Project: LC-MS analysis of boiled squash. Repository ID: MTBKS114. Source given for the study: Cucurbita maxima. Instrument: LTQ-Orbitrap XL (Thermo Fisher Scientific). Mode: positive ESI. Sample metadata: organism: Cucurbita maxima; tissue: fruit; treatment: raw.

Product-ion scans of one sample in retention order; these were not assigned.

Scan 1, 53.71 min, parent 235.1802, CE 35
mass_to_charge <- c(86.006, 87.101)
intensity <- c(999, 52)

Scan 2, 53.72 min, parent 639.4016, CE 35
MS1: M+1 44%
mass_to_charge <- c(383.277, 441.301, 475.302, 489.342, 533.397, 534.349, 547.339, 548.454, 581.337, 582.355, 621.398)
intensity <- c(34, 46, 63, 78, 131, 31, 216, 58, 999, 362, 30)

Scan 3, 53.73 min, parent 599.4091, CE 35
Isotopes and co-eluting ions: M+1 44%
mass_to_charge <- c(209.172, 221.099, 223.216, 251.299, 287.211, 299.141, 387.288, 391.274, 419.362, 431.319, 507.367, 541.475, 543.266, 581.300)
intensity <- c(197, 999, 238, 193, 220, 287, 251, 454, 549, 441, 228, 208, 416, 930)

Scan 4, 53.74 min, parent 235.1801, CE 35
mass_to_charge <- c(86.027, 87.004)
intensity <- c(999, 51)

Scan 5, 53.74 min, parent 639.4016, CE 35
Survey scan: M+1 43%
mass_to_charge <- c(383.254, 441.218, 475.353, 489.336, 533.357, 534.365, 547.326, 548.449, 581.388, 582.344)
intensity <- c(34, 52, 63, 78, 147, 32, 207, 61, 999, 337)

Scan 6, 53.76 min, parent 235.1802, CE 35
mass_to_charge <- c(86.006, 86.998)
intensity <- c(999, 51)

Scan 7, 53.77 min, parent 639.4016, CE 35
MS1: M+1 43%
mass_to_charge <- c(383.229, 441.341, 475.351, 489.353, 533.350, 534.392, 547.387, 548.445, 581.352, 582.330, 621.334)
intensity <- c(35, 50, 72, 69, 130, 32, 223, 58, 999, 349, 33)

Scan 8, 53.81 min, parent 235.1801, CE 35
mass_to_charge <- c(86.021, 87.042)
intensity <- c(999, 56)

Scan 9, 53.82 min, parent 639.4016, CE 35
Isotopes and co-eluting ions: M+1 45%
mass_to_charge <- c(383.282, 441.345, 475.354, 489.323, 490.394, 533.364, 534.459, 547.389, 548.357, 581.344, 582.364, 621.339)
intensity <- c(34, 51, 76, 64, 30, 115, 37, 211, 60, 999, 369, 32)

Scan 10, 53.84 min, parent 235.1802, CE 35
mass_to_charge <- c(86.012, 87.094)
intensity <- c(999, 56)

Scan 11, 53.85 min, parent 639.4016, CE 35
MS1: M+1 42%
mass_to_charge <- c(383.278, 441.310, 475.350, 489.338, 533.301, 534.425, 547.343, 548.399, 581.350, 582.378)
intensity <- c(30, 68, 81, 73, 128, 38, 223, 56, 999, 357)

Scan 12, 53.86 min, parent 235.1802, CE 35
mass_to_charge <- c(86.029, 87.013)
intensity <- c(999, 54)

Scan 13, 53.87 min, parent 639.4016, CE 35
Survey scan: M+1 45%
mass_to_charge <- c(383.276, 441.331, 475.301, 489.382, 533.338, 534.451, 547.345, 548.386, 581.401, 582.372)
intensity <- c(34, 49, 73, 62, 135, 46, 219, 75, 999, 341)

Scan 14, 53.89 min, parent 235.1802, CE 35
mass_to_charge <- c(86.057, 87.029)
intensity <- c(999, 47)

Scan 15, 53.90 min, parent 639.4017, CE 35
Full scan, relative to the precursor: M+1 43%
mass_to_charge <- c(383.305, 441.292, 475.308, 489.328, 533.366, 534.404, 547.315, 548.308, 581.365, 582.395, 621.416)
intensity <- c(32, 52, 59, 77, 118, 38, 205, 57, 999, 355, 30)

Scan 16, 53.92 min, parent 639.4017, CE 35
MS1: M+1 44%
mass_to_charge <- c(383.258, 441.278, 475.315, 489.315, 533.322, 534.385, 547.367, 548.345, 581.384, 582.379, 621.340)
intensity <- c(39, 56, 67, 79, 114, 36, 201, 57, 999, 359, 31)

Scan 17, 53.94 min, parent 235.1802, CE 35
mass_to_charge <- c(86.017, 87.109)
intensity <- c(999, 54)

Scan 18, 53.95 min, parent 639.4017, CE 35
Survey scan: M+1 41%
mass_to_charge <- c(383.267, 441.307, 475.309, 489.343, 533.388, 534.419, 547.324, 548.340, 581.399, 582.384, 621.377)
intensity <- c(34, 54, 75, 76, 120, 30, 202, 65, 999, 367, 33)

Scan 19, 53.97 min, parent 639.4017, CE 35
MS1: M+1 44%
mass_to_charge <- c(383.233, 441.301, 475.296, 489.323, 533.339, 534.481, 547.371, 548.462, 581.390, 582.366, 621.336)
intensity <- c(33, 58, 60, 76, 135, 33, 214, 59, 999, 356, 34)

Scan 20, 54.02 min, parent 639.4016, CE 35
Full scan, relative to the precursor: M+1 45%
mass_to_charge <- c(383.238, 441.355, 475.298, 489.342, 533.307, 534.492, 547.393, 548.482, 581.374, 582.357, 621.376)
intensity <- c(37, 59, 78, 76, 125, 43, 213, 65, 999, 341, 30)

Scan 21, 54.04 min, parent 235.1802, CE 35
mass_to_charge <- c(86.059, 87.048)
intensity <- c(999, 52)

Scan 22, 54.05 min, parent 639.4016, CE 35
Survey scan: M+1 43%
mass_to_charge <- c(383.258, 441.310, 475.291, 489.385, 533.366, 534.474, 547.366, 548.398, 581.324, 582.372)
intensity <- c(38, 45, 74, 75, 121, 32, 216, 60, 999, 373)

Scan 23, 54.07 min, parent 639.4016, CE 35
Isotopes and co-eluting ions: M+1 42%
mass_to_charge <- c(383.293, 441.238, 475.293, 489.347, 533.332, 534.386, 547.365, 548.381, 581.374, 582.368, 621.388)
intensity <- c(42, 59, 67, 79, 123, 35, 212, 62, 999, 358, 33)

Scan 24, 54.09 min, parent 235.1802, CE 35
mass_to_charge <- c(86.007, 87.015)
intensity <- c(999, 56)

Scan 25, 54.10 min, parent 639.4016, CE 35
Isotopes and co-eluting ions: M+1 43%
mass_to_charge <- c(383.278, 441.304, 475.283, 489.391, 533.355, 534.453, 547.406, 548.479, 581.389, 582.434, 621.419)
intensity <- c(38, 49, 67, 77, 130, 35, 205, 52, 999, 362, 38)

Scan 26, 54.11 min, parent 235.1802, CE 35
mass_to_charge <- c(85.987, 87.092)
intensity <- c(999, 48)

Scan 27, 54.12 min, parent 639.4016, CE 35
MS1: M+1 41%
mass_to_charge <- c(383.240, 441.307, 475.351, 489.332, 533.352, 534.461, 547.380, 548.352, 581.382, 582.442)
intensity <- c(30, 59, 79, 76, 134, 42, 210, 62, 999, 362)

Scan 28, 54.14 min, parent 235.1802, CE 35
mass_to_charge <- c(86.016, 87.116)
intensity <- c(999, 53)

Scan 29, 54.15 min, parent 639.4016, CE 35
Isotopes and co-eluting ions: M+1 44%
mass_to_charge <- c(383.328, 441.306, 475.359, 489.374, 533.344, 534.392, 547.343, 548.456, 581.406, 582.359, 621.333)
intensity <- c(32, 47, 73, 75, 120, 31, 212, 66, 999, 381, 35)

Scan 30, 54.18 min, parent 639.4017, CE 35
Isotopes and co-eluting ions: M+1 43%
mass_to_charge <- c(383.235, 441.392, 475.350, 489.309, 533.374, 547.403, 581.350, 621.457)
intensity <- c(32, 47, 77, 78, 122, 188, 999, 42)

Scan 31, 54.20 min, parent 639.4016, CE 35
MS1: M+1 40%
mass_to_charge <- c(383.347, 441.381, 475.317, 489.377, 533.372, 547.376, 581.344, 621.336)
intensity <- c(31, 52, 77, 82, 126, 203, 999, 39)

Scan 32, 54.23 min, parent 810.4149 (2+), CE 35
mass_to_charge <- c(665.803, 679.918, 722.553, 727.716, 736.427, 787.762, 788.419, 793.151, 801.746, 994.340, 1065.458, 1164.496, 1165.524, 1221.504)
intensity <- c(108, 560, 137, 46, 999, 147, 47, 86, 81, 58, 108, 261, 68, 122)

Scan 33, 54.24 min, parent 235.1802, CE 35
mass_to_charge <- c(86.005, 87.144)
intensity <- c(999, 49)

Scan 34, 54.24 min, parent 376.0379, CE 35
mass_to_charge <- c(307.915, 309.048)
intensity <- c(999, 54)

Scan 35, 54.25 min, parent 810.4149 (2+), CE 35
mass_to_charge <- c(666.000, 679.956, 722.362, 727.898, 736.450, 787.952, 793.312, 801.302, 802.006, 994.381, 1065.337, 1164.461, 1165.462, 1221.482)
intensity <- c(147, 500, 112, 51, 999, 189, 61, 38, 37, 46, 89, 248, 62, 122)

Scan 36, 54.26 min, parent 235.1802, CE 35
mass_to_charge <- c(86.007, 87.050)
intensity <- c(999, 52)

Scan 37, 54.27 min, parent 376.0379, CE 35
mass_to_charge <- c(307.940, 308.930)
intensity <- c(999, 70)

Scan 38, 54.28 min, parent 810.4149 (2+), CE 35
mass_to_charge <- c(665.843, 679.920, 722.553, 727.676, 736.462, 788.065, 793.075, 801.694, 994.395, 1065.396, 1164.405, 1165.577, 1221.526, 1222.564)
intensity <- c(141, 602, 148, 46, 999, 207, 80, 77, 65, 102, 256, 76, 123, 36)

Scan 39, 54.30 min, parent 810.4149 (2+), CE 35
mass_to_charge <- c(665.872, 666.486, 679.766, 680.432, 722.546, 736.468, 787.969, 793.119, 801.701, 994.389, 1065.432, 1164.474, 1165.595, 1221.574)
intensity <- c(107, 43, 376, 147, 135, 999, 175, 82, 67, 51, 100, 220, 69, 109)

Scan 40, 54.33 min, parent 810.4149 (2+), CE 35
mass_to_charge <- c(665.987, 679.764, 680.403, 722.702, 727.803, 736.515, 787.986, 793.221, 802.033, 994.362, 1065.494, 1164.480, 1165.501, 1221.424)
intensity <- c(134, 398, 130, 129, 61, 999, 169, 79, 54, 47, 100, 236, 74, 105)

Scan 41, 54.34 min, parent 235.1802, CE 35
mass_to_charge <- c(86.029, 87.130)
intensity <- c(999, 53)

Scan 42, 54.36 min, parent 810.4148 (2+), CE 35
mass_to_charge <- c(665.992, 679.787, 680.416, 722.542, 727.759, 736.505, 788.003, 793.005, 801.688, 994.340, 1065.437, 1164.553, 1165.677, 1221.514)
intensity <- c(177, 432, 137, 154, 57, 999, 213, 64, 85, 69, 105, 273, 66, 107)

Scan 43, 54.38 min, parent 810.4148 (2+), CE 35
mass_to_charge <- c(666.011, 679.781, 680.421, 722.570, 736.505, 787.994, 793.120, 801.676, 994.328, 1065.431, 1164.446, 1165.505, 1221.450, 1222.490)
intensity <- c(161, 372, 140, 151, 999, 175, 71, 90, 48, 97, 244, 62, 109, 37)

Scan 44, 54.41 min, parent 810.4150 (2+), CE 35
mass_to_charge <- c(666.017, 680.001, 722.532, 735.888, 736.490, 787.873, 793.598, 801.649, 994.384, 1065.386, 1164.404, 1165.513, 1221.507, 1222.638)
intensity <- c(146, 586, 128, 55, 999, 158, 59, 76, 59, 104, 273, 91, 115, 50)

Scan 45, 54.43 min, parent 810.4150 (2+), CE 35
mass_to_charge <- c(666.004, 679.998, 722.521, 727.653, 736.454, 787.796, 788.431, 793.125, 801.651, 994.494, 1065.324, 1164.469, 1165.508, 1221.488)
intensity <- c(169, 524, 141, 46, 999, 117, 59, 70, 55, 46, 94, 239, 75, 95)

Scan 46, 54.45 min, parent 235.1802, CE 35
mass_to_charge <- c(86.034, 87.148)
intensity <- c(999, 54)

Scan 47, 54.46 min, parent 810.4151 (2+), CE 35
mass_to_charge <- c(666.061, 680.049, 722.644, 727.852, 736.568, 787.835, 788.480, 793.396, 1065.373, 1066.416, 1164.425, 1165.560, 1221.479, 1222.548)
intensity <- c(166, 535, 155, 64, 999, 122, 66, 68, 83, 61, 192, 148, 81, 79)

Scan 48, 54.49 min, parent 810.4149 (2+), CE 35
mass_to_charge <- c(665.980, 679.983, 722.508, 727.575, 736.444, 787.882, 793.623, 801.642, 994.478, 1065.436, 1164.511, 1165.566, 1221.466, 1222.510)
intensity <- c(129, 483, 134, 52, 999, 141, 57, 68, 41, 93, 233, 66, 87, 37)

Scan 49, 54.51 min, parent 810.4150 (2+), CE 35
mass_to_charge <- c(665.872, 666.473, 679.938, 722.507, 736.296, 736.908, 788.028, 793.104, 801.580, 994.356, 1065.383, 1164.425, 1165.503, 1221.650)
intensity <- c(161, 47, 728, 198, 999, 337, 255, 109, 99, 65, 105, 327, 94, 155)

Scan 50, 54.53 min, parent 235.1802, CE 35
mass_to_charge <- c(86.003, 87.092)
intensity <- c(999, 47)

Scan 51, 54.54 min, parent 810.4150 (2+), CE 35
mass_to_charge <- c(665.820, 666.444, 679.755, 680.372, 722.628, 736.522, 788.072, 793.175, 801.667, 1065.425, 1164.472, 1165.616, 1221.490, 1222.549)
intensity <- c(97, 55, 337, 168, 143, 999, 169, 73, 67, 104, 219, 84, 84, 50)

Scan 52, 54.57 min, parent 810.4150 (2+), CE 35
mass_to_charge <- c(665.827, 666.442, 679.761, 680.397, 722.486, 727.682, 736.456, 787.987, 793.126, 801.730, 1065.393, 1164.493, 1165.547, 1221.485)
intensity <- c(102, 44, 422, 141, 151, 51, 999, 187, 81, 66, 101, 238, 70, 119)

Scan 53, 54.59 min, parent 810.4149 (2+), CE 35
mass_to_charge <- c(665.979, 679.990, 722.329, 727.653, 736.456, 787.971, 793.557, 801.738, 994.335, 1065.497, 1164.473, 1165.539, 1221.536, 1222.613)
intensity <- c(148, 522, 124, 50, 999, 159, 64, 68, 48, 105, 222, 77, 100, 40)

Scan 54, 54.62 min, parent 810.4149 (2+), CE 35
mass_to_charge <- c(665.823, 679.922, 722.540, 736.479, 787.808, 788.484, 792.837, 793.489, 801.633, 994.426, 1065.351, 1164.515, 1165.525, 1221.514)
intensity <- c(110, 539, 145, 999, 140, 46, 44, 54, 70, 45, 87, 221, 74, 112)

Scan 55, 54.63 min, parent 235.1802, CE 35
mass_to_charge <- c(86.012, 87.109)
intensity <- c(999, 59)

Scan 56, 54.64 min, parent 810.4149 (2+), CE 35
mass_to_charge <- c(665.872, 666.509, 679.956, 722.554, 727.676, 736.461, 788.031, 793.135, 801.624, 994.338, 1065.402, 1164.453, 1165.441, 1221.428)
intensity <- c(139, 42, 541, 160, 57, 999, 171, 67, 61, 48, 100, 250, 92, 113)

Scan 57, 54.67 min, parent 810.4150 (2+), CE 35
mass_to_charge <- c(665.956, 679.959, 722.347, 727.620, 736.485, 788.051, 793.233, 801.723, 994.414, 1065.439, 1164.511, 1165.593, 1221.507)
intensity <- c(148, 521, 125, 50, 999, 199, 69, 66, 37, 101, 223, 69, 105)

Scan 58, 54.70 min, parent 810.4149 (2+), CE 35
mass_to_charge <- c(666.012, 679.941, 722.616, 735.959, 736.565, 788.009, 793.264, 801.623, 994.386, 1065.406, 1164.454, 1165.490, 1221.520, 1222.625)
intensity <- c(163, 574, 150, 73, 999, 187, 76, 65, 54, 102, 249, 102, 111, 45)

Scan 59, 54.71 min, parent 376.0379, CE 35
mass_to_charge <- c(307.926, 309.041)
intensity <- c(999, 57)

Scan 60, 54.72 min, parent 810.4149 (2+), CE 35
mass_to_charge <- c(666.077, 680.055, 722.648, 727.740, 736.570, 788.186, 793.622, 994.350, 1065.391, 1066.442, 1164.478, 1165.543, 1221.501, 1222.579)
intensity <- c(149, 556, 157, 46, 999, 161, 76, 45, 77, 38, 196, 110, 84, 68)

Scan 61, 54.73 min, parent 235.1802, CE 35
mass_to_charge <- c(86.047, 87.093)
intensity <- c(999, 55)

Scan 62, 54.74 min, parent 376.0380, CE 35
mass_to_charge <- c(307.977, 308.916)
intensity <- c(999, 74)

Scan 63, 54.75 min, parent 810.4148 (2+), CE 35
mass_to_charge <- c(665.990, 679.975, 722.543, 736.458, 787.773, 788.428, 793.535, 801.653, 994.386, 1065.412, 1164.474, 1165.602, 1221.522, 1222.507)
intensity <- c(138, 460, 114, 999, 115, 39, 60, 62, 62, 105, 227, 75, 109, 38)

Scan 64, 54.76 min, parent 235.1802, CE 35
mass_to_charge <- c(86.014, 87.108)
intensity <- c(999, 41)

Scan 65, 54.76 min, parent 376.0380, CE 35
mass_to_charge <- c(307.965, 309.002)
intensity <- c(999, 94)

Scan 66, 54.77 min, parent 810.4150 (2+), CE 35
mass_to_charge <- c(665.989, 679.931, 722.506, 736.415, 787.962, 792.774, 793.562, 801.432, 994.410, 1065.517, 1164.433, 1165.512, 1221.443, 1222.481)
intensity <- c(126, 534, 148, 999, 160, 45, 51, 32, 44, 90, 238, 64, 93, 36)

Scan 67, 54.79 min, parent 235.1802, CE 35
mass_to_charge <- c(86.033, 87.012)
intensity <- c(999, 52)

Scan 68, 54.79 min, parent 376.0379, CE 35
mass_to_charge <- c(307.940, 308.981)
intensity <- c(999, 57)

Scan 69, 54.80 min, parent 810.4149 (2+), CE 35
mass_to_charge <- c(665.981, 679.915, 722.490, 727.845, 736.451, 787.955, 793.179, 801.661, 994.343, 1065.468, 1164.495, 1165.629, 1221.499, 1222.484)
intensity <- c(130, 561, 122, 30, 999, 185, 90, 67, 59, 101, 226, 60, 114, 35)

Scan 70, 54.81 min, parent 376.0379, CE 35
mass_to_charge <- c(307.976, 309.017)
intensity <- c(999, 34)

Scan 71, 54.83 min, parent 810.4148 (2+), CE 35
mass_to_charge <- c(665.986, 679.981, 722.504, 727.677, 736.466, 787.774, 788.495, 793.189, 801.675, 994.374, 1065.451, 1164.473, 1165.628, 1221.519)
intensity <- c(141, 536, 122, 48, 999, 117, 54, 91, 64, 48, 115, 248, 75, 113)

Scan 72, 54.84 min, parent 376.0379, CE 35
mass_to_charge <- c(307.945, 308.938)
intensity <- c(999, 35)

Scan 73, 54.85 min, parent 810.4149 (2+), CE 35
mass_to_charge <- c(665.816, 679.780, 680.391, 722.571, 736.494, 787.801, 788.497, 793.175, 801.695, 1065.359, 1164.434, 1165.546, 1221.500, 1222.657)
intensity <- c(102, 448, 122, 169, 999, 126, 56, 84, 77, 93, 234, 75, 133, 51)

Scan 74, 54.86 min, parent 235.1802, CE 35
mass_to_charge <- c(86.015, 87.046)
intensity <- c(999, 61)

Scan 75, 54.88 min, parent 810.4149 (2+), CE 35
mass_to_charge <- c(665.986, 679.936, 722.545, 727.526, 736.438, 787.778, 788.424, 793.168, 801.631, 994.426, 1065.425, 1164.400, 1165.596, 1221.487)
intensity <- c(145, 509, 134, 40, 999, 120, 49, 66, 74, 55, 89, 249, 63, 102)

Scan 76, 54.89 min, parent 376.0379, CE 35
mass_to_charge <- c(307.954, 308.902)
intensity <- c(999, 65)

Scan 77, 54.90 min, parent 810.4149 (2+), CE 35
mass_to_charge <- c(665.962, 679.944, 722.381, 727.632, 736.458, 787.970, 792.908, 793.539, 801.737, 994.318, 1065.334, 1164.470, 1165.578, 1221.490)
intensity <- c(121, 495, 96, 42, 999, 210, 39, 47, 88, 61, 97, 236, 73, 115)

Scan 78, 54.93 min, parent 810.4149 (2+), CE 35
mass_to_charge <- c(665.780, 679.775, 680.389, 722.529, 736.293, 736.923, 787.819, 788.448, 793.097, 801.771, 1065.412, 1164.426, 1165.463, 1221.505)
intensity <- c(123, 571, 170, 195, 999, 302, 182, 74, 127, 103, 141, 329, 114, 140)

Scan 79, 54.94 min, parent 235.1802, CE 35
mass_to_charge <- c(86.003, 87.126)
intensity <- c(999, 53)

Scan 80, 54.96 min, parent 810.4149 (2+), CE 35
mass_to_charge <- c(665.789, 679.793, 680.406, 722.532, 736.480, 787.813, 788.420, 793.124, 801.723, 994.297, 1065.422, 1164.457, 1165.462, 1221.484)
intensity <- c(91, 413, 118, 142, 999, 147, 51, 81, 66, 50, 94, 252, 80, 113)

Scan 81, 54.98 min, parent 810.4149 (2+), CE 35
mass_to_charge <- c(665.834, 680.024, 722.553, 727.738, 736.489, 787.821, 788.493, 793.062, 801.725, 994.358, 1065.356, 1164.527, 1165.487, 1221.566)
intensity <- c(108, 518, 156, 45, 999, 153, 48, 79, 70, 51, 93, 272, 80, 108)

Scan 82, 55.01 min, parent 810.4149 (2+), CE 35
mass_to_charge <- c(665.991, 679.862, 680.532, 722.585, 736.479, 788.013, 792.689, 793.454, 802.028, 994.375, 1065.401, 1164.448, 1165.510, 1221.505)
intensity <- c(135, 456, 66, 170, 999, 168, 42, 76, 41, 52, 101, 224, 86, 95)

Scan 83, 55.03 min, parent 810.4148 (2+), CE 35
mass_to_charge <- c(665.985, 679.800, 680.427, 722.522, 727.821, 736.450, 787.890, 793.490, 801.756, 994.379, 1065.567, 1164.447, 1165.474, 1221.525)
intensity <- c(149, 332, 113, 134, 55, 999, 185, 45, 56, 42, 74, 243, 70, 131)

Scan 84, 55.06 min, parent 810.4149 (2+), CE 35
mass_to_charge <- c(665.827, 666.432, 679.757, 680.417, 722.517, 736.483, 787.845, 793.229, 801.762, 994.372, 1065.345, 1164.452, 1165.546, 1221.521)
intensity <- c(110, 49, 411, 144, 126, 999, 141, 79, 75, 50, 92, 233, 81, 116)

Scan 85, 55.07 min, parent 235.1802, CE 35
mass_to_charge <- c(86.025, 87.060)
intensity <- c(999, 48)

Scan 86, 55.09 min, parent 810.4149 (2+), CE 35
mass_to_charge <- c(308.156, 666.034, 679.944, 722.583, 736.465, 787.943, 793.070, 801.737, 994.380, 1065.378, 1164.432, 1165.562, 1221.549, 1222.672)
intensity <- c(32, 149, 551, 165, 999, 187, 94, 59, 46, 132, 238, 82, 116, 32)

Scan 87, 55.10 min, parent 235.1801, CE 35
mass_to_charge <- c(86.022, 87.084)
intensity <- c(999, 55)

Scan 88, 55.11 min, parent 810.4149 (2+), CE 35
mass_to_charge <- c(666.008, 680.008, 722.571, 727.610, 736.521, 788.038, 793.534, 802.019, 994.475, 1065.408, 1164.470, 1165.476, 1221.486, 1222.553)
intensity <- c(152, 575, 143, 56, 999, 207, 62, 52, 59, 95, 212, 106, 98, 51)

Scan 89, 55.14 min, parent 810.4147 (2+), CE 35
mass_to_charge <- c(665.992, 679.977, 722.324, 722.972, 727.763, 736.486, 787.970, 793.133, 801.457, 994.312, 1065.427, 1164.542, 1165.572, 1221.492)
intensity <- c(146, 519, 96, 46, 45, 999, 177, 79, 47, 67, 99, 211, 54, 107)

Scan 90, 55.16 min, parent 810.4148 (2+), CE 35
mass_to_charge <- c(665.971, 679.938, 722.513, 727.721, 736.452, 787.810, 788.437, 793.122, 801.671, 994.436, 1065.342, 1164.432, 1165.462, 1221.507)
intensity <- c(140, 516, 127, 48, 999, 137, 46, 89, 49, 46, 97, 235, 71, 106)

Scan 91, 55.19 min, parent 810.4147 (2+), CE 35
mass_to_charge <- c(665.967, 679.357, 679.968, 722.528, 728.111, 736.451, 788.053, 793.139, 801.643, 994.360, 1065.387, 1164.460, 1165.568, 1221.422)
intensity <- c(159, 37, 467, 135, 42, 999, 175, 58, 77, 55, 100, 220, 77, 99)
